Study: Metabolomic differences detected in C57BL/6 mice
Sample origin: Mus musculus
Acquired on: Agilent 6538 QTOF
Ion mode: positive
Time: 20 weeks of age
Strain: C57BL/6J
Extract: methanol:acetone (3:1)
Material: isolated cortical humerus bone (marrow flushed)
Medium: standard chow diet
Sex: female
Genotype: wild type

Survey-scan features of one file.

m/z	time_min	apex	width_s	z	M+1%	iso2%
248.893	14.15	1.6e3	49	-	-	-
376.842	14.15	1.5e3	104	-	-	-
239.234	14.15	1.3e3	72	-	-	-
318.865	14.17	1.7e3	10	-	-	-
258.868	14.17	1.4e3	16	-	-	-
102.940	14.19	3.6e3	80	-	-	-
332.883	14.19	1.9e3	10	-	-	-
184.883	14.24	3.3e3	18	-	-	-
160.176	14.24	1.3e3	42	-	-	-
294.830	14.26	2.0e3	18	-	-	-
190.846	14.26	1.5e3	26	-	-	-
260.858	14.26	1.5e3	31	-	-	-
114.088	14.26	1.3e3	18	-	-	-
228.975	14.26	1.3e3	23	-	-	-
143.995	14.28	4.3e3	129	-	-	-
246.906	14.28	2.3e3	10	-	-	-
244.915	14.28	2.0e3	60	-	-	-
204.889	14.28	2.0e3	12	-	-	-
193.928	14.31	3.0e3	26	-	-	-
310.794	14.31	2.3e3	26	-	-	-
226.901	14.31	2.1e3	11	-	-	-
144.923	14.31	1.9e3	25	-	-	-
318.871	14.31	1.8e3	22	-	-	-
104.104	14.31	1.5e3	18	-	-	-
126.965	14.31	1.3e3	18	-	-	-
157.895	14.33	1.3e3	11	-	-	-
142.974	14.35	6.0e3	72	-	-	-
137.102	14.35	2.5e3	18	-	-	-
295.147	14.38	1.8e3	20	-	-	-
180.894	14.38	1.8e3	10	-	-	-
158.976	14.40	1.8e3	33	-	-	-
108.080	14.42	2.0e3	15	-	-	-
289.119	14.47	1.3e3	14	-	-	-
242.862	14.47	1.3e3	18	-	-	-
285.271	14.49	2.3e3	38	-	-	-
305.154	14.49	1.7e3	50	-	-	-
245.095	14.49	1.4e3	33	-	-	-
100.953	14.51	5.5e3	56	-	-	-
217.097	14.51	4.2e3	20	-	-	-
137.958	14.51	2.0e3	22	-	-	-
110.941	14.51	1.7e3	14	-	-	-
111.940	14.51	1.7e3	11	-	-	-
370.831	14.51	1.6e3	19	-	-	-
218.910	14.56	1.5e3	15	-	-	-
116.102	14.56	1.3e3	31	-	-	-
195.963	14.58	1.3e3	11	-	-	-
121.086	14.58	1.3e3	27	-	-	-
244.910	14.60	3.2e3	26	-	-	-
273.822	14.60	1.4e3	16	-	-	-
310.800	14.62	1.8e3	31	-	-	-
184.878	14.65	2.9e3	16	-	-	-
370.824	14.65	2.8e3	22	-	-	-
184.883	14.67	3.0e3	37	-	-	-
204.884	14.67	1.9e3	40	-	-	-
217.103	14.69	4.2e3	14	-	-	-
318.865	14.69	1.5e3	8	-	-	-
198.909	14.69	1.4e3	11	-	-	-
138.101	14.72	7.1e3	25	-	-	-
193.923	14.72	3.0e3	23	-	-	-
200.896	14.72	2.7e3	95	-	-	-
120.964	14.72	2.6e3	33	-	-	-
102.127	14.78	2.0e3	14	-	-	-
294.830	14.83	1.8e3	14	-	-	-
217.097	14.85	3.5e3	20	-	-	-
216.872	14.85	1.9e3	15	-	-	-
126.965	14.87	2.1e3	16	-	-	-
148.110	14.87	1.4e3	33	-	-	-
295.188	14.92	2.2e3	30	-	-	-
158.976	14.92	2.2e3	7	-	-	-
305.148	14.94	1.8e3	23	-	-	-
144.923	14.94	1.6e3	18	-	-	-
193.928	15.01	2.6e3	22	-	-	-
200.901	15.03	1.8e3	16	-	-	-
276.881	15.03	1.4e3	19	-	-	-
246.900	15.06	2.6e3	59	-	-	-
244.915	15.08	2.7e3	37	-	-	-
288.865	15.08	2.4e3	127	-	-	-
294.830	15.08	2.2e3	68	-	-	-
295.147	15.08	1.8e3	59	-	-	-
240.953	15.08	1.5e3	26	-	-	-
230.884	15.12	2.6e3	19	-	-	-
141.953	15.12	2.2e3	61	-	-	-
196.894	15.12	1.4e3	25	-	-	-
108.957	15.15	2.5e3	25	-	-	-
291.822	15.15	1.3e3	25	-	-	-
144.923	15.17	2.2e3	52	-	-	-
180.894	15.17	1.9e3	25	-	-	-
216.867	15.17	1.5e3	18	-	-	-
295.822	15.17	1.3e3	94	-	-	-
114.088	15.19	1.4e3	68	-	-	-
217.103	15.22	3.8e3	12	-	-	-
139.002	15.22	1.4e3	11	-	-	-
138.101	15.24	7.3e3	30	1	13	-
256.885	15.24	2.1e3	25	-	-	-
318.871	15.24	1.8e3	83	-	-	-
198.909	15.24	1.6e3	27	-	-	-
184.883	15.28	3.2e3	18	-	-	-
137.106	15.28	2.7e3	112	-	-	-
193.928	15.31	3.4e3	15	-	-	-
107.947	15.31	2.2e3	14	-	-	-
285.271	15.31	2.2e3	12	-	-	-
335.847	15.31	1.8e3	26	-	-	-
301.134	15.33	1.5e3	56	-	-	-
146.077	15.33	1.3e3	16	-	-	-
99.998	15.35	1.8e3	48	-	-	-
332.877	15.37	1.6e3	120	-	-	-
246.906	15.40	2.6e3	7	-	-	-
278.869	15.40	2.4e3	71	-	-	-
240.953	15.42	1.6e3	11	-	-	-
256.885	15.46	2.1e3	8	-	-	-
141.957	15.46	1.8e3	29	-	-	-
310.800	15.46	1.8e3	20	-	-	-
160.176	15.49	1.4e3	10	-	-	-
332.883	15.49	1.3e3	27	-	-	-
198.909	15.51	2.0e3	15	-	-	-
158.976	15.53	2.3e3	10	-	-	-
270.912	15.53	1.6e3	12	-	-	-
138.101	15.56	6.0e3	10	1	15	-
226.896	15.56	2.5e3	14	-	-	-
305.148	15.56	1.8e3	54	-	-	-
133.924	15.60	1.9e3	18	-	-	-
246.900	15.65	3.4e3	31	-	-	-
223.862	15.65	1.7e3	40	-	-	-
108.957	15.67	2.5e3	44	-	-	-
110.067	15.67	1.4e3	97	-	-	-
214.136	15.67	1.4e3	31	-	-	-
107.965	15.69	2.2e3	29	-	-	-
256.885	15.69	2.0e3	34	-	-	-
248.893	15.69	2.0e3	59	-	-	-
164.925	15.69	1.8e3	25	-	-	-
138.097	15.71	5.8e3	30	-	-	-
137.102	15.74	2.7e3	18	-	-	-
138.932	15.74	2.4e3	67	-	-	-
138.101	15.76	6.4e3	29	-	-	-
100.953	15.76	4.9e3	54	-	-	-
184.883	15.78	2.3e3	8	-	-	-
244.910	15.81	2.8e3	18	-	-	-
226.901	15.81	2.3e3	16	-	-	-
148.110	15.81	1.8e3	72	-	-	-
204.889	15.81	1.8e3	22	-	-	-
336.823	15.81	1.3e3	25	-	-	-
260.858	15.83	1.6e3	56	-	-	-
141.957	15.85	1.9e3	15	-	-	-
258.868	15.85	1.5e3	16	-	-	-
323.221	15.85	1.3e3	63	-	-	-
110.941	15.87	1.5e3	15	-	-	-
123.962	15.90	2.2e3	14	-	-	-
120.964	15.92	2.8e3	72	-	-	-
198.905	15.92	2.3e3	30	-	-	-
226.896	15.94	3.0e3	16	-	-	-
174.143	15.94	3.0e3	304	-	-	-
206.870	15.94	1.4e3	10	-	-	-
335.847	15.96	2.0e3	27	-	-	-
217.097	16.01	3.7e3	15	-	-	-
158.976	16.01	2.6e3	82	-	-	-
310.800	16.03	1.9e3	23	-	-	-
204.884	16.03	1.8e3	14	-	-	-
107.947	16.10	2.3e3	22	-	-	-
200.896	16.10	2.2e3	14	-	-	-
216.867	16.10	1.5e3	29	-	-	-
354.859	16.12	1.4e3	27	-	-	-
228.975	16.12	1.3e3	34	-	-	-
301.134	16.17	1.6e3	34	-	-	-
270.912	16.17	1.4e3	22	-	-	-
195.963	16.19	1.4e3	25	-	-	-
218.910	16.19	1.4e3	12	-	-	-
149.910	16.24	1.3e3	18	-	-	-
184.878	16.26	2.7e3	30	-	-	-
226.901	16.26	2.7e3	26	-	-	-
300.862	16.26	1.4e3	23	-	-	-
200.901	16.28	2.5e3	22	-	-	-
258.868	16.28	1.8e3	23	-	-	-
164.925	16.28	1.8e3	25	-	-	-
239.234	16.28	1.3e3	37	-	-	-
107.965	16.30	2.0e3	8	-	-	-
336.816	16.30	1.5e3	12	-	-	-
285.271	16.33	1.9e3	15	-	-	-
215.119	16.33	1.8e3	50	-	-	-
129.917	16.33	1.4e3	23	-	-	-
267.261	16.33	1.3e3	16	-	-	-
285.276	16.35	2.2e3	136	-	-	-
111.943	16.37	1.6e3	33	-	-	-
294.830	16.40	1.7e3	14	-	-	-
193.928	16.42	3.8e3	18	-	-	-
198.909	16.42	2.5e3	18	-	-	-
172.089	16.42	1.4e3	10	-	-	-
376.842	16.46	1.4e3	31	-	-	-
184.878	16.49	2.3e3	11	-	-	-
240.953	16.49	2.3e3	91	-	-	-
218.910	16.49	1.3e3	7	-	-	-
244.910	16.51	2.9e3	29	-	-	-
141.953	16.51	2.5e3	44	-	-	-
126.124	16.51	2.2e3	101	-	-	-
276.881	16.51	1.4e3	7	-	-	-
134.887	16.53	4.3e3	11	-	-	-
196.894	16.53	1.3e3	10	-	-	-
295.147	16.55	2.0e3	49	-	-	-
120.078	16.55	1.4e3	26	-	-	-
217.097	16.58	3.7e3	14	1	25	-
136.057	16.58	3.4e3	34	-	-	-
193.928	16.60	3.0e3	8	-	-	-
204.884	16.60	1.8e3	27	-	-	-
420.832	16.60	1.8e3	10	-	-	-
304.832	16.62	2.0e3	57	-	-	-
216.867	16.62	1.6e3	11	-	-	-
353.263	16.65	2.4e3	42	-	-	-
294.830	16.65	1.8e3	15	-	-	-
288.865	16.65	1.6e3	64	-	-	-
142.945	16.67	4.9e3	23	-	-	-
244.915	16.67	3.3e3	35	-	-	-
111.940	16.69	1.6e3	15	-	-	-
276.881	16.71	1.8e3	34	-	-	-
332.877	16.71	1.3e3	45	-	-	-
282.897	16.71	1.3e3	11	-	-	-
108.957	16.74	3.3e3	75	-	-	-
136.110	16.74	3.2e3	15	-	-	-
198.909	16.74	2.4e3	23	-	-	-
180.894	16.74	1.8e3	68	-	-	-
164.925	16.74	1.5e3	53	-	-	-
142.974	16.76	6.1e3	113	-	-	-
295.188	16.76	1.8e3	15	-	-	-
248.893	16.80	1.9e3	34	-	-	-
228.975	16.80	1.6e3	15	-	-	-
244.910	16.85	3.2e3	18	-	-	-
310.794	16.85	1.9e3	25	-	-	-
332.883	16.85	1.3e3	11	-	-	-
141.957	16.87	2.2e3	31	-	-	-
111.943	16.87	1.4e3	10	-	-	-
370.824	16.90	1.9e3	139	-	-	-
305.154	16.90	1.7e3	35	-	-	-
136.057	16.92	3.0e3	5	-	-	-
144.923	16.92	1.5e3	37	-	-	-
420.832	16.92	1.5e3	7	-	-	-
245.095	16.92	1.4e3	105	-	-	-
114.088	16.92	1.4e3	22	-	-	-
107.006	16.96	2.7e3	23	-	-	-
138.932	16.96	1.9e3	22	-	-	-
258.868	16.96	1.8e3	35	-	-	-
110.941	16.99	2.3e3	11	-	-	-
99.998	17.01	2.6e3	148	-	-	-
198.905	17.01	2.5e3	10	-	-	-
370.831	17.01	1.7e3	12	-	-	-
105.008	17.01	1.4e3	10	-	-	-
148.906	17.03	2.4e3	189	-	-	-
216.867	17.03	1.9e3	23	-	-	-
178.898	17.05	1.7e3	18	-	-	-
318.871	17.05	1.5e3	7	-	-	-
217.097	17.08	4.2e3	31	-	-	-
120.964	17.08	3.5e3	42	-	-	-
226.901	17.08	3.4e3	18	-	-	-
204.889	17.08	2.0e3	26	-	-	-
134.891	17.12	5.4e3	40	-	-	-
193.928	17.12	3.7e3	15	-	-	-
158.972	17.14	3.2e3	10	-	-	-
296.882	17.14	2.8e3	140	-	-	-
187.893	17.14	1.4e3	16	-	-	-
239.234	17.14	1.3e3	26	-	-	-
138.097	17.17	3.9e3	34	-	-	-
126.965	17.17	1.6e3	23	-	-	-
184.883	17.19	1.9e3	20	-	-	-
200.896	17.21	2.8e3	80	-	-	-
180.894	17.21	2.3e3	10	-	-	-
223.862	17.21	1.3e3	49	-	-	-
304.832	17.24	1.3e3	26	-	-	-
110.067	17.26	1.9e3	52	-	-	-
282.897	17.26	1.4e3	10	-	-	-
318.871	17.28	1.4e3	12	-	-	-
250.878	17.28	1.4e3	15	-	-	-
144.923	17.30	1.7e3	16	-	-	-
228.975	17.33	1.4e3	19	-	-	-
372.863	17.33	1.3e3	18	-	-	-
250.873	17.39	1.7e3	11	-	-	-
276.881	17.39	1.5e3	30	-	-	-
193.923	17.42	3.9e3	29	-	-	-
237.869	17.42	1.9e3	95	-	-	-
374.853	17.42	1.4e3	97	-	-	-
114.951	17.44	2.9e3	10	-	-	-
180.890	17.44	2.2e3	18	-	-	-
176.986	17.44	2.1e3	15	-	-	-
184.878	17.44	1.8e3	33	-	-	-
215.119	17.49	1.7e3	42	-	-	-
298.875	17.51	2.3e3	184	-	-	-
114.914	17.53	3.0e3	8	-	-	-
301.134	17.53	2.0e3	34	-	-	-
111.940	17.53	1.5e3	19	-	-	-
124.963	17.55	4.3e3	78	-	-	-
283.874	17.55	1.5e3	38	-	-	-
187.898	17.55	1.4e3	18	-	-	-
425.210	17.55	1.4e3	31	-	-	-
193.928	17.58	4.2e3	10	-	-	-
222.843	17.58	1.5e3	22	-	-	-
284.848	17.58	1.4e3	18	-	-	-
129.933	17.58	1.3e3	18	-	-	-
137.958	17.60	2.1e3	16	-	-	-
250.878	17.64	1.8e3	20	-	-	-
204.889	17.64	1.8e3	12	-	-	-
186.898	17.64	1.5e3	10	-	-	-
244.910	17.67	3.1e3	16	-	-	-
138.097	17.67	3.0e3	25	-	-	-
139.002	17.67	1.9e3	10	-	-	-
201.883	17.67	1.5e3	11	-	-	-
193.923	17.69	5.2e3	7	-	-	-
111.943	17.69	1.8e3	23	-	-	-
114.088	17.71	1.7e3	15	-	-	-
310.794	17.71	1.5e3	18	-	-	-
108.961	17.76	2.6e3	10	-	-	-
258.868	17.76	1.8e3	67	-	-	-
218.910	17.76	1.6e3	20	-	-	-
198.905	17.78	2.1e3	16	-	-	-
142.945	17.80	5.2e3	11	-	-	-
318.871	17.80	1.7e3	26	-	-	-
108.080	17.80	1.3e3	14	-	-	-
120.078	17.80	1.3e3	41	-	-	-
138.932	17.83	2.0e3	14	-	-	-
217.097	17.85	4.0e3	25	-	-	-
197.895	17.85	1.6e3	19	-	-	-
278.869	17.87	2.5e3	168	-	-	-
304.832	17.87	1.5e3	15	-	-	-
285.276	17.89	1.7e3	14	-	-	-
176.926	17.89	1.6e3	8	-	-	-
244.915	17.92	4.0e3	64	-	-	-
149.042	17.92	1.4e3	19	-	-	-
198.909	17.94	2.1e3	16	-	-	-
204.884	17.94	1.4e3	15	-	-	-
110.945	17.96	2.6e3	15	-	-	-
250.873	17.96	2.2e3	11	-	-	-
180.890	17.96	2.1e3	23	-	-	-
196.894	17.96	1.8e3	14	-	-	-
332.877	17.96	1.6e3	8	-	-	-
222.843	18.01	1.3e3	16	-	-	-
144.923	18.03	2.2e3	20	-	-	-
126.961	18.03	1.7e3	18	-	-	-
200.896	18.05	3.0e3	44	-	-	-
144.990	18.08	1.7e3	12	-	-	-
266.886	18.10	2.6e3	23	-	-	-
137.106	18.10	1.7e3	11	-	-	-
192.937	18.12	8.0e3	229	-	-	-
224.909	18.12	1.6e3	19	-	-	-
133.004	18.12	1.6e3	23	-	-	-
162.894	18.14	2.0e3	22	-	-	-
301.134	18.14	1.9e3	11	-	-	-
108.077	18.14	1.6e3	63	-	-	-
114.951	18.17	3.4e3	19	-	-	-
296.882	18.17	2.6e3	112	-	-	-
176.926	18.17	2.2e3	8	-	-	-
178.903	18.17	1.6e3	22	-	-	-
111.940	18.19	1.8e3	11	-	-	-
205.905	18.19	1.7e3	83	-	-	-
269.129	18.19	1.3e3	23	-	-	-
376.849	18.19	1.3e3	11	-	-	-
244.910	18.21	4.0e3	48	-	-	-
158.972	18.23	3.2e3	12	-	-	-
184.878	18.23	1.9e3	18	-	-	-
228.975	18.23	1.3e3	12	-	-	-
295.147	18.28	2.1e3	138	-	-	-
99.998	18.28	2.0e3	45	-	-	-
109.099	18.28	1.8e3	14	-	-	-
111.943	18.28	1.7e3	35	-	-	-
231.249	18.28	1.3e3	78	-	-	-
285.271	18.30	2.0e3	20	-	-	-
217.097	18.33	3.5e3	10	-	-	-
163.886	18.33	1.8e3	48	-	-	-
353.256	18.35	2.0e3	23	-	-	-
191.933	18.35	1.4e3	19	-	-	-
248.893	18.37	1.5e3	19	-	-	-
250.873	18.39	2.3e3	25	-	-	-
137.106	18.39	1.7e3	12	-	-	-
184.883	18.42	1.6e3	19	-	-	-
222.843	18.42	1.6e3	15	-	-	-
196.894	18.42	1.6e3	11	-	-	-
176.986	18.44	2.1e3	15	-	-	-
204.884	18.44	2.0e3	8	-	-	-
144.923	18.44	1.8e3	29	-	-	-
318.865	18.44	1.5e3	12	-	-	-
245.095	18.46	1.8e3	42	-	-	-
110.067	18.46	1.7e3	64	-	-	-
178.903	18.46	1.5e3	10	-	-	-
218.910	18.48	1.7e3	49	-	-	-
102.940	18.51	5.0e3	296	-	-	-
186.898	18.51	1.6e3	20	-	-	-
246.900	18.53	4.2e3	158	-	-	-
139.002	18.53	2.4e3	11	-	-	-
126.965	18.53	2.4e3	5	-	-	-
150.908	18.58	1.9e3	11	-	-	-
270.809	18.58	1.8e3	14	-	-	-
149.021	18.58	1.5e3	8	-	-	-
246.906	18.60	3.2e3	16	-	-	-
180.894	18.60	2.0e3	12	-	-	-
285.271	18.62	2.3e3	7	-	-	-
204.889	18.62	2.1e3	11	-	-	-
184.878	18.62	1.4e3	18	-	-	-
105.008	18.64	1.7e3	41	-	-	-
133.004	18.64	1.6e3	22	-	-	-
142.974	18.67	4.7e3	14	-	-	-
208.906	18.69	1.8e3	19	-	-	-
195.909	18.69	1.6e3	8	-	-	-
166.936	18.71	5.8e3	238	-	-	-
266.886	18.71	2.5e3	27	-	-	-
318.871	18.71	1.7e3	7	-	-	-
170.909	18.71	1.6e3	33	-	-	-
